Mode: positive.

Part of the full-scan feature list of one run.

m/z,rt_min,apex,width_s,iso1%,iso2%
184.985,7.70,1.0e1,5,-,-
119.088,7.70,2.9e1,5,-,-
486.243,7.71,1.2e1,3,-,-
239.068,7.72,2.1e1,4,-,-
111.520,7.72,1.5e1,5,-,-
156.966,7.74,1.0e1,4,-,-
169.975,7.75,1.5e1,6,-,-
184.989,7.75,1.4e1,3,-,-
100.509,7.76,1.9e1,20,-,-
112.958,7.79,1.4e1,9,-,-
171.994,7.84,1.4e1,8,-,-
258.893,7.84,1.1e1,6,-,-
241.887,7.86,1.8e1,9,-,-
110.018,7.88,2.6e1,13,-,-
117.961,7.89,1.0e1,8,-,-
182.980,7.90,1.6e1,3,-,-
112.515,7.90,9.5e0,4,-,-
186.958,7.91,5.1e1,5,-,-
141.961,7.92,3.9e1,5,-,-
111.986,7.92,2.9e1,7,-,-
100.507,7.94,1.9e1,6,-,-
236.947,7.94,1.2e1,5,-,-
154.992,7.95,2.4e1,7,-,-
258.888,7.95,1.0e1,3,-,-
114.970,7.97,1.3e1,8,-,-
145.932,7.98,1.1e1,13,-,-
139.023,7.98,1.0e1,3,-,-
159.967,7.99,1.5e1,5,-,-
141.961,8.02,4.1e1,15,-,-
169.980,8.02,1.6e1,3,-,-
184.985,8.02,1.3e1,13,-,-
143.961,8.02,1.6e1,12,-,-
115.965,8.04,2.2e1,21,-,-
557.164,8.04,1.3e1,4,-,-
140.991,8.04,1.1e1,5,-,-
159.964,8.05,1.8e1,5,-,-
154.991,8.08,2.2e1,10,-,-
182.986,8.08,1.6e1,3,-,-
186.958,8.09,5.1e1,12,-,-
111.519,8.12,1.4e1,11,-,-
111.986,8.14,2.6e1,13,-,-
149.023,8.14,1.3e1,6,-,-
258.888,8.14,1.2e1,10,-,-
171.995,8.15,2.0e1,4,-,-
236.936,8.16,1.1e1,5,-,-
169.982,8.17,2.1e1,7,-,-
159.966,8.18,1.7e1,5,-,-
111.983,8.19,2.4e1,8,-,-
143.963,8.23,1.5e1,9,-,-
141.963,8.25,4.3e1,4,-,-
169.978,8.26,2.1e1,5,-,-
139.024,8.27,1.0e1,5,-,-
186.960,8.29,5.2e1,9,-,-
275.200,8.29,1.8e1,6,-,-
141.961,8.33,4.5e1,9,15,-
117.966,8.33,1.2e1,2,-,-
303.891,8.33,1.2e1,7,-,-
139.020,8.33,1.1e1,6,-,-
241.887,8.34,1.7e1,19,-,-
113.013,8.34,1.1e1,3,-,-
112.957,8.35,1.0e1,6,-,-
112.518,8.35,1.0e1,7,-,-
184.988,8.35,1.2e1,6,-,-
115.968,8.37,2.3e1,4,-,-
111.521,8.37,1.4e1,19,-,-
111.983,8.39,2.6e1,5,-,-
112.961,8.39,1.4e1,3,-,-
115.965,8.40,2.2e1,10,-,-
158.008,8.40,1.1e1,4,-,-
295.225,8.40,1.0e1,7,-,-
171.996,8.41,1.4e1,6,-,-
353.236,8.42,2.6e1,6,-,-
114.972,8.42,1.1e1,4,-,-
145.936,8.43,1.7e1,5,-,-
154.992,8.44,1.8e1,6,-,-
143.960,8.44,1.3e1,5,-,-
154.988,8.46,2.1e1,5,-,-
159.971,8.46,1.2e1,9,-,-
156.968,8.46,1.2e1,3,-,-
182.991,8.46,1.1e1,3,-,-
100.509,8.47,2.4e1,4,-,-
112.958,8.49,1.7e1,5,-,-
303.892,8.49,1.0e1,8,-,-
172.000,8.50,1.3e1,3,-,-
113.015,8.50,1.0e1,5,-,-
115.969,8.51,2.5e1,6,-,-
141.962,8.52,4.4e1,3,-,-
112.964,8.54,1.8e1,5,-,-
186.961,8.55,4.7e1,17,-,-
169.982,8.55,2.1e1,10,-,-
117.959,8.55,1.9e1,5,-,-
111.983,8.57,2.8e1,11,-,-
143.963,8.57,1.1e1,4,-,-
154.996,8.58,2.2e1,12,-,-
139.990,8.62,2.4e1,13,-,-
258.887,8.62,1.4e1,4,-,-
145.937,8.64,1.8e1,8,-,-
258.892,8.65,1.1e1,11,-,-
265.105,8.68,2.8e1,5,-,-
112.956,8.68,1.2e1,4,-,-
111.517,8.69,1.1e1,4,-,-
112.960,8.71,1.7e1,7,-,-
184.985,8.71,1.1e1,5,-,-
156.968,8.72,1.9e1,2,-,-
111.519,8.73,1.2e1,7,-,-
114.966,8.73,9.5e0,3,-,-
141.962,8.74,5.0e1,24,-,-
536.339,8.74,1.7e1,3,-,-
518.325,8.74,1.2e1,3,-,-
117.938,8.76,1.0e1,5,-,-
184.982,8.78,1.9e1,5,-,-
143.961,8.78,1.4e1,6,-,-
115.967,8.79,2.7e1,10,-,-
111.522,8.83,1.6e1,8,-,-
154.993,8.84,2.2e1,9,-,-
184.986,8.85,1.5e1,4,-,-
110.019,8.86,2.9e1,61,-,-
153.984,8.86,1.1e1,3,-,-
476.286,8.88,2.6e1,4,-,-
364.137,8.89,1.1e1,5,-,-
186.959,8.90,5.2e1,21,-,-
275.205,8.90,5.1e1,7,26,-
334.246,8.90,2.2e1,5,-,-
140.992,8.90,1.2e1,4,-,-
101.072,8.90,1.0e1,5,-,-
158.004,8.91,1.1e1,6,-,-
536.343,8.92,3.5e1,4,29,-
333.212,8.92,2.5e1,4,-,-
113.016,8.93,1.0e1,5,-,-
117.964,8.94,1.4e1,10,-,-
111.986,8.96,2.3e1,14,-,-
169.980,8.96,2.2e1,12,-,-
112.959,8.96,1.5e1,2,-,-
241.888,8.97,1.7e1,8,-,-
114.971,8.97,1.4e1,3,-,-
115.963,8.98,1.4e1,8,-,-
128.953,9.01,4.9e1,32,-,-
154.986,9.03,2.2e1,4,-,-
143.964,9.04,1.6e1,11,-,-
139.022,9.05,1.1e1,5,-,-
158.003,9.05,1.1e1,6,-,-
117.958,9.07,1.1e1,8,-,-
434.252,9.07,1.2e1,4,-,-
106.076,9.09,1.2e1,7,-,-
404.211,9.10,5.2e1,3,-,-
419.228,9.12,4.1e1,8,-,-
369.177,9.12,2.4e1,5,-,-
221.054,9.12,1.2e1,4,-,-
790.383,9.13,3.5e1,2,-,-
281.099,9.13,2.6e1,5,-,-
487.109,9.13,2.5e1,5,-,-
405.213,9.13,1.8e1,5,-,-
797.353,9.13,1.3e1,2,-,-
486.104,9.14,3.6e1,7,-,-
488.267,9.14,1.6e1,4,-,-
139.987,9.15,2.1e1,8,-,-
434.238,9.16,1.1e1,4,-,-
114.969,9.16,1.0e1,5,-,-
100.511,9.17,1.8e1,4,-,-
141.960,9.18,4.6e1,8,-,-
288.286,9.19,2.0e1,5,-,-
258.248,9.21,4.8e1,4,-,-
159.969,9.21,2.1e1,5,-,-
143.962,9.21,1.2e1,3,-,-
141.964,9.22,3.9e1,3,-,-
113.013,9.22,1.0e1,3,-,-
158.002,9.24,1.0e1,4,-,-
139.987,9.28,2.2e1,12,-,-
182.975,9.33,1.8e1,6,-,-
275.198,9.34,1.0e1,12,-,-
258.888,9.34,1.4e1,9,-,-
169.982,9.35,2.1e1,6,-,-
110.017,9.40,2.2e1,4,-,-
112.962,9.42,1.8e1,6,-,-
111.522,9.42,1.3e1,4,-,-
117.965,9.42,1.1e1,8,-,-
182.964,9.44,1.3e1,8,-,-
241.892,9.45,2.3e1,5,-,-
143.957,9.45,1.4e1,5,-,-
111.987,9.46,1.9e1,13,-,-
141.965,9.47,4.6e1,4,-,-
154.993,9.47,2.0e1,16,-,-
158.010,9.47,1.0e1,3,-,-
184.992,9.49,1.4e1,6,-,-
169.973,9.50,1.4e1,5,-,-
186.959,9.52,4.6e1,16,-,-
139.991,9.52,2.7e1,9,-,-
258.890,9.56,1.3e1,5,-,-
115.969,9.58,1.8e1,6,-,-
145.935,9.61,1.1e1,8,-,-
128.955,9.62,5.0e1,19,-,-
184.985,9.62,2.1e1,14,-,-
140.993,9.63,1.5e1,5,-,-
258.887,9.66,1.6e1,3,-,-
171.997,9.66,1.5e1,11,-,-
145.955,9.66,1.1e1,3,-,-
169.979,9.67,1.6e1,9,-,-
165.991,9.69,1.6e1,3,-,-
145.932,9.69,1.0e1,3,-,-
241.888,9.72,1.7e1,6,-,-
139.988,9.73,2.9e1,6,-,-
333.207,9.73,2.5e1,3,-,-
110.017,9.73,2.4e1,4,-,-
293.215,9.73,1.7e1,7,-,-
140.993,9.75,1.2e1,7,-,-
115.965,9.77,2.0e1,8,-,-
186.961,9.78,4.9e1,37,-,-
139.989,9.78,2.8e1,6,-,-
113.018,9.78,1.1e1,13,-,-
141.964,9.79,4.3e1,16,-,-
110.019,9.82,3.3e1,35,-,-
130.969,9.83,4.4e1,15,-,-
182.983,9.83,1.6e1,5,-,-
154.985,9.83,1.7e1,4,-,-
111.983,9.84,2.1e1,9,-,-
159.966,9.84,1.8e1,3,-,-
113.015,9.84,1.4e1,3,-,-
143.965,9.85,2.2e1,10,-,-
154.994,9.85,1.7e1,6,-,-
115.963,9.87,2.0e1,5,-,-
293.210,9.88,1.1e1,3,-,-
241.887,9.89,1.5e1,4,-,-
183.081,9.89,4.1e1,5,-,-
112.961,9.89,1.7e1,8,-,-
140.993,9.89,1.1e1,3,-,-
141.960,9.90,4.1e1,10,-,-
128.953,9.92,4.4e1,48,-,-
139.990,9.92,2.8e1,8,-,-
154.992,9.93,2.1e1,3,-,-
182.989,9.93,1.4e1,4,-,-
145.933,9.95,1.3e1,5,-,-
184.988,9.97,2.3e1,8,-,-
169.982,9.98,1.7e1,4,-,-
159.974,9.99,9.6e0,6,-,-
111.519,10.00,2.7e1,6,-,-
141.000,10.00,9.3e0,5,-,-
258.891,10.02,1.1e1,5,-,-
139.025,10.02,1.0e1,4,-,-
115.967,10.05,2.3e1,18,-,-
117.961,10.05,1.2e1,3,-,-
241.884,10.06,2.0e1,8,-,-
143.966,10.07,2.1e1,5,-,-
113.016,10.08,1.5e1,8,-,-
154.983,10.09,1.9e1,4,-,-
241.890,10.09,1.5e1,8,-,-
460.273,10.10,4.6e1,4,38,-
113.013,10.10,1.0e1,5,-,-
139.990,10.11,2.9e1,6,-,-
169.985,10.11,1.1e1,5,-,-
140.994,10.13,1.2e1,11,-,-
143.963,10.14,1.3e1,4,-,-
138.980,10.14,1.0e1,4,-,-
159.972,10.15,1.3e1,8,-,-
112.517,10.17,1.2e1,6,-,-
111.985,10.20,1.8e1,16,-,-
112.960,10.21,1.5e1,5,-,-
335.225,10.22,1.5e1,4,-,-
143.962,10.22,1.8e1,9,-,-
169.979,10.22,1.3e1,13,-,-
158.009,10.22,1.0e1,5,-,-
184.991,10.23,2.3e1,8,-,-
140.999,10.23,1.5e1,6,-,-
141.963,10.27,4.6e1,30,-,-
130.966,10.27,3.3e1,4,-,-
110.019,10.27,3.2e1,13,-,-
115.965,10.28,2.1e1,13,-,-
346.298,10.29,3.0e1,3,-,-
140.999,10.29,1.1e1,4,-,-
360.308,10.30,3.4e1,4,-,-
117.960,10.30,1.0e1,8,-,-
171.997,10.31,1.0e1,5,-,-
354.276,10.32,5.0e1,5,-,-
154.994,10.32,1.8e1,9,-,-
112.957,10.32,1.6e1,5,-,-
243.210,10.32,1.1e1,3,-,-
677.379,10.34,3.5e1,5,31,-
695.415,10.34,3.0e1,4,-,-
367.643,10.34,2.5e1,7,-,-
733.288,10.34,2.0e1,5,-,-
366.644,10.34,1.5e1,5,-,-
285.117,10.34,1.4e1,4,-,-
830.215,10.34,9.3e0,6,-,-
569.250,10.35,2.2e1,4,-,-
515.327,10.35,2.1e1,3,-,-
366.656,10.35,1.9e1,5,-,-
575.268,10.35,1.3e1,3,-,-
779.298,10.35,1.2e1,5,-,-
568.235,10.35,1.2e1,5,-,-
355.281,10.36,1.5e1,3,-,-
143.964,10.38,1.7e1,4,-,-
381.262,10.39,1.7e1,3,-,-
139.990,10.42,3.2e1,13,-,-
184.988,10.42,2.0e1,7,-,-
186.959,10.43,4.4e1,9,-,-
130.969,10.44,4.1e1,23,-,-
143.958,10.44,1.6e1,4,-,-
140.997,10.45,1.6e1,7,-,-
335.246,10.46,3.4e1,6,-,-
110.019,10.48,3.4e1,71,-,-
171.998,10.49,1.0e1,6,-,-
452.251,10.49,1.7e1,6,-,-
617.250,10.50,1.6e1,5,-,-
128.952,10.51,2.9e1,12,-,-
492.276,10.51,2.8e1,5,-,-
521.280,10.52,3.3e1,5,-,-
540.307,10.52,2.5e1,7,-,-
113.014,10.52,1.3e1,7,-,-
159.966,10.52,1.1e1,3,-,-
154.992,10.53,2.1e1,5,-,-
169.975,10.53,1.2e1,4,-,-
186.962,10.54,2.8e1,4,-,-
241.887,10.55,1.6e1,7,-,-
141.964,10.57,4.2e1,5,-,-
695.411,10.57,3.2e1,4,-,-
139.991,10.58,3.3e1,13,-,-
111.981,10.59,1.6e1,4,-,-
659.374,10.60,3.5e1,5,-,-
733.308,10.60,2.8e1,5,-,-
708.420,10.60,1.1e1,4,-,-
368.146,10.60,3.4e1,8,44,-
112.518,10.60,1.2e1,13,-,-
1375.711,10.60,1.0e1,4,-,-
704.325,10.61,3.0e1,6,-,-
186.959,10.61,2.9e1,6,-,-
293.213,10.61,2.2e1,4,-,-
571.243,10.61,2.1e1,6,-,-
569.240,10.61,2.0e1,4,-,-
115.965,10.61,1.7e1,6,-,-
309.210,10.61,1.5e1,5,-,-
702.350,10.62,2.2e1,5,-,-
673.304,10.62,1.8e1,5,-,-
497.308,10.63,4.7e1,2,-,-
595.293,10.63,3.9e1,6,-,-
366.145,10.63,2.7e1,6,-,-
728.288,10.63,1.2e1,5,-,-
516.324,10.63,1.2e1,4,-,-
229.143,10.63,1.1e1,4,-,-
309.205,10.65,1.9e1,3,-,-
286.117,10.65,1.2e1,5,-,-
139.988,10.65,3.4e1,9,-,-
111.522,10.66,2.4e1,14,-,-
468.307,10.66,2.3e1,5,-,-
182.988,10.66,1.7e1,3,-,-
113.016,10.66,1.2e1,6,-,-
165.983,10.68,9.7e0,3,-,-
304.304,10.69,1.8e1,5,-,-
113.963,10.70,4.0e1,5,-,-
139.992,10.71,3.2e1,8,-,-
111.985,10.71,1.4e1,10,-,-
153.988,10.71,1.1e1,3,-,-
275.206,10.72,3.5e1,2,-,-
184.986,10.72,2.4e1,16,-,-
492.277,10.74,3.4e1,4,-,-
130.967,10.74,3.3e1,23,-,-
520.883,10.74,1.0e1,2,-,-
540.313,10.75,2.7e1,4,30,-
145.958,10.76,1.3e1,5,-,-
154.994,10.77,1.8e1,14,-,-
412.212,10.77,1.8e1,3,-,-
186.961,10.80,3.6e1,9,-,-
169.981,10.80,1.5e1,10,-,-
112.518,10.84,1.7e1,3,-,-
140.998,10.86,1.8e1,6,-,-
128.953,10.87,3.3e1,32,-,-
117.962,10.87,1.4e1,5,-,-
113.015,10.87,1.2e1,6,-,-
143.961,10.90,2.1e1,6,-,-
351.152,10.91,1.1e1,2,-,-
182.976,10.93,2.6e1,5,-,-
184.986,10.93,2.6e1,5,-,-
520.273,10.93,1.2e1,2,-,-
112.959,10.93,1.2e1,4,-,-
113.018,10.93,1.6e1,15,-,-
165.989,10.93,9.5e0,3,-,-
156.989,10.94,1.4e1,5,-,-
353.141,10.97,1.4e1,3,-,-
348.144,10.98,2.4e1,6,-,-
331.137,10.98,2.2e1,5,-,-
317.210,10.98,2.0e1,7,-,-
143.958,10.98,1.6e1,5,-,-
169.982,10.98,1.1e1,4,-,-
553.427,10.99,1.3e1,4,-,-
330.130,11.00,1.5e1,3,-,-
145.953,11.00,1.2e1,3,-,-
577.276,11.01,5.2e1,8,-,-
141.960,11.02,3.9e1,24,-,-
184.986,11.02,2.5e1,5,-,-
617.279,11.03,1.3e1,8,46,-
577.285,11.04,3.6e1,3,-,-
112.516,11.04,1.5e1,9,-,-
241.888,11.05,2.1e1,6,-,-
111.983,11.08,1.5e1,8,-,-
701.380,11.09,1.7e1,4,-,-
141.962,11.10,4.0e1,5,-,-
143.962,11.12,2.1e1,9,-,-
563.174,11.13,1.3e1,2,-,-
110.520,11.13,1.0e1,7,-,-
130.970,11.15,2.7e1,7,-,-
494.330,11.15,1.1e1,7,-,-
100.013,11.15,1.0e1,7,-,-
